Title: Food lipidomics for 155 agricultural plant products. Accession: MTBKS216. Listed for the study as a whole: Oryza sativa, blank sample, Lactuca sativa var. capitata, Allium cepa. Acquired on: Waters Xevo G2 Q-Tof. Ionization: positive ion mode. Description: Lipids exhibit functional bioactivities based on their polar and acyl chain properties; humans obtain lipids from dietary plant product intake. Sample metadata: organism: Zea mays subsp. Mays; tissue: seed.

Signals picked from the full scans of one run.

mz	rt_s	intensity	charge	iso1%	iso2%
910.743	384	2.0e3	1	72	-
853.637	384	1.9e3	-	-	-
821.690	384	1.7e3	1	44	-
784.586	384	1.3e3	-	-	-
398.386	384	9.4e2	-	-	-
444.404	384	8.8e2	-	-	-
449.339	384	6.9e2	-	-	-
712.492	384	6.8e2	-	-	-
251.168	384	6.1e2	-	-	-
1051.812	385	1.5e3	-	-	-
907.758	385	1.1e3	-	-	-
207.162	385	1.1e3	-	-	-
255.159	385	9.7e2	-	-	-
936.731	385	6.4e2	-	-	-
691.511	386	1.6e3	-	-	-
1053.774	386	1.5e3	-	-	-
1054.762	386	1.2e3	-	-	-
155.108	386	8.9e2	-	-	-
201.114	386	6.2e2	-	-	-
163.136	386	5.6e2	-	-	-
193.145	387	1.1e3	-	-	-
982.793	387	1.1e3	-	-	-
187.099	387	6.7e2	-	-	-
715.510	387	1.9e3	-	-	-
983.745	387	1.4e3	1	68	-
1079.759	387	1.3e3	1	93	-
399.346	387	1.1e3	-	-	-
205.084	387	1.0e3	-	-	-
211.135	387	9.7e2	-	-	-
1000.810	387	9.2e2	1	42	-
139.048	387	6.9e2	-	-	-
384.348	387	6.7e2	-	-	-
768.663	387	5.9e2	-	-	-
167.108	387	5.6e2	-	-	-
716.526	389	1.4e3	-	-	-
983.781	389	1.3e3	-	-	-
288.181	389	7.6e2	-	-	-
267.140	389	6.4e2	-	-	-
913.749	390	1.9e3	-	-	-
879.648	390	1.8e3	1	56	47
759.579	390	8.2e2	-	-	-
226.177	390	7.0e2	-	-	-
213.150	390	7.0e2	-	-	-
190.964	390	6.1e2	-	-	-
717.520	390	6.0e2	-	-	-
137.096	390	5.7e2	-	-	-
283.159	390	5.4e2	-	-	-
1005.789	390	2.2e3	-	-	-
193.142	390	1.6e3	-	-	-
183.103	390	1.3e3	-	-	-
371.316	390	1.2e3	-	-	-
830.665	390	1.2e3	1	61	-
570.517	390	1.2e3	-	-	-
848.720	390	6.8e2	-	-	-
293.175	390	6.3e2	-	-	-
195.131	390	6.2e2	-	-	-
1006.769	390	5.8e2	-	-	-
260.152	391	1.0e3	-	-	-
111.080	391	6.6e2	-	-	-
280.160	391	5.9e2	-	-	-
716.517	391	1.9e3	-	-	-
1031.783	391	1.2e3	-	-	-
643.609	391	1.1e3	-	-	-
413.262	391	6.2e2	-	-	-
195.126	392	9.5e2	-	-	-
786.602	392	7.5e2	-	-	-
643.600	392	1.5e3	-	-	-
933.785	392	1.5e3	-	-	-
873.749	392	1.0e3	-	-	-
695.463	392	9.0e2	-	-	-
533.491	392	7.5e2	-	-	-
839.670	394	1.8e3	1	53	-
251.189	394	1.3e3	-	-	-
151.101	394	8.6e2	-	-	-
692.519	394	6.0e2	-	-	-
885.740	394	5.9e2	-	-	-
246.172	394	5.6e2	-	-	-
1177.835	394	2.1e3	1	52	30
647.551	394	1.0e3	-	-	-
885.726	394	8.4e2	-	-	-
734.666	394	8.2e2	-	-	-
213.113	394	7.9e2	-	-	-
171.105	394	7.0e2	-	-	-
719.466	394	6.1e2	-	-	-
930.787	395	1.6e3	1	63	-
934.806	395	1.4e3	-	-	-
650.650	395	1.2e3	-	-	-
673.576	395	8.3e2	-	-	-
241.146	395	8.1e2	-	-	-
155.109	395	7.6e2	-	-	-
880.757	395	7.4e2	-	-	-
427.378	396	1.8e3	-	-	-
900.763	396	1.1e3	-	-	-
279.162	397	1.9e3	-	-	-
861.734	397	1.8e3	-	-	-
891.715	397	1.7e3	1	54	-
927.780	397	1.6e3	-	-	-
934.719	397	7.8e2	-	-	-
907.783	397	6.9e2	-	-	-
338.347	397	6.1e2	-	-	-
171.132	397	5.5e2	-	-	-
694.669	398	1.7e3	-	-	-
1031.801	398	1.5e3	-	-	-
933.688	398	1.4e3	1	37	-
1045.746	398	1.2e3	-	-	-
926.785	398	1.0e3	-	-	-
833.244	398	1.0e3	1	79	-
884.740	398	8.7e2	-	-	-
139.073	398	6.3e2	-	-	-
901.742	398	6.2e2	-	-	-
115.076	398	5.8e2	-	-	-
241.140	400	5.5e2	-	-	-
1198.900	400	1.5e3	1	63	-
103.109	400	1.0e3	-	-	-
718.528	400	9.5e2	-	-	-
157.085	400	6.8e2	-	-	-
167.103	400	5.7e2	-	-	-
857.682	401	1.9e3	-	-	-
927.760	401	1.1e3	-	-	-
185.119	401	7.3e2	-	-	-
255.156	401	6.9e2	-	-	-
237.184	401	6.9e2	-	-	-
197.119	401	6.6e2	-	-	-
114.092	401	6.6e2	-	-	-
954.770	402	1.4e3	-	-	-
420.320	402	1.3e3	-	-	-
251.169	402	8.9e2	-	-	-
428.384	402	6.8e2	-	-	-
262.164	402	5.7e2	-	-	-
227.128	402	1.9e3	-	-	-
758.556	402	8.0e2	1	39	-
187.097	402	5.7e2	-	-	-
213.113	403	8.5e2	-	-	-
260.147	403	6.8e2	-	-	-
228.198	403	1.8e3	-	-	-
851.673	403	1.4e3	1	37	-
908.775	403	1.0e3	-	-	-
171.101	403	7.1e2	-	-	-
784.576	403	7.1e2	-	-	-
185.082	403	5.7e2	-	-	-
890.760	403	1.2e3	-	-	-
211.096	403	7.7e2	-	-	-
137.097	403	6.7e2	-	-	-
241.148	403	6.7e2	-	-	-
197.158	403	5.9e2	-	-	-
688.497	403	5.8e2	-	-	-
251.127	403	5.5e2	-	-	-
570.522	404	2.0e3	1	40	-
211.134	404	1.2e3	-	-	-
772.269	404	1.1e3	-	-	-
193.142	404	1.1e3	-	-	-
691.504	404	9.9e2	-	-	-
229.145	404	8.2e2	-	-	-
195.121	404	7.7e2	-	-	-
151.098	404	6.6e2	-	-	-
183.097	405	1.5e3	-	-	-
103.111	405	1.2e3	-	-	-
899.757	405	8.3e2	-	-	-
862.735	405	6.6e2	-	-	-
274.168	405	5.9e2	-	-	-
859.716	406	1.6e3	-	-	-
819.626	406	1.5e3	-	-	-
921.718	406	1.5e3	-	-	-
835.599	406	1.1e3	-	-	-
773.277	406	1.1e3	-	-	-
899.736	406	1.0e3	-	-	-
774.267	406	9.7e2	-	-	-
913.752	406	7.5e2	-	-	-
1076.822	407	1.0e3	1	38	-
880.760	407	1.0e3	-	-	-
903.763	407	9.6e2	-	-	-
1031.877	407	9.3e2	-	-	-
156.110	407	5.8e2	-	-	-
921.755	408	1.8e3	-	-	-
937.716	408	1.4e3	-	-	-
205.089	408	8.0e2	-	-	-
251.193	408	5.7e2	-	-	-
935.738	409	1.7e3	-	-	-
718.671	410	1.1e3	-	-	-
884.734	410	8.3e2	-	-	-
255.160	410	7.8e2	-	-	-
195.137	410	7.0e2	-	-	-
288.190	410	6.5e2	-	-	-
1037.763	410	6.3e2	-	-	-
692.530	410	5.5e2	-	-	-
902.774	411	1.0e3	-	-	-
785.580	411	6.1e2	-	-	-
971.805	411	6.0e2	-	-	-
951.709	411	5.6e2	-	-	-
1006.807	412	1.5e3	-	-	-
866.696	412	1.3e3	1	50	-
1174.884	412	1.0e3	-	-	-
959.804	412	6.5e2	-	-	-
853.726	413	1.6e3	1	49	-
903.778	413	1.4e3	-	-	-
444.400	413	8.1e2	-	-	-
1031.788	413	5.9e2	-	-	-
782.579	415	7.8e2	-	-	-
934.800	415	7.6e2	-	-	-
900.742	415	7.4e2	-	-	-
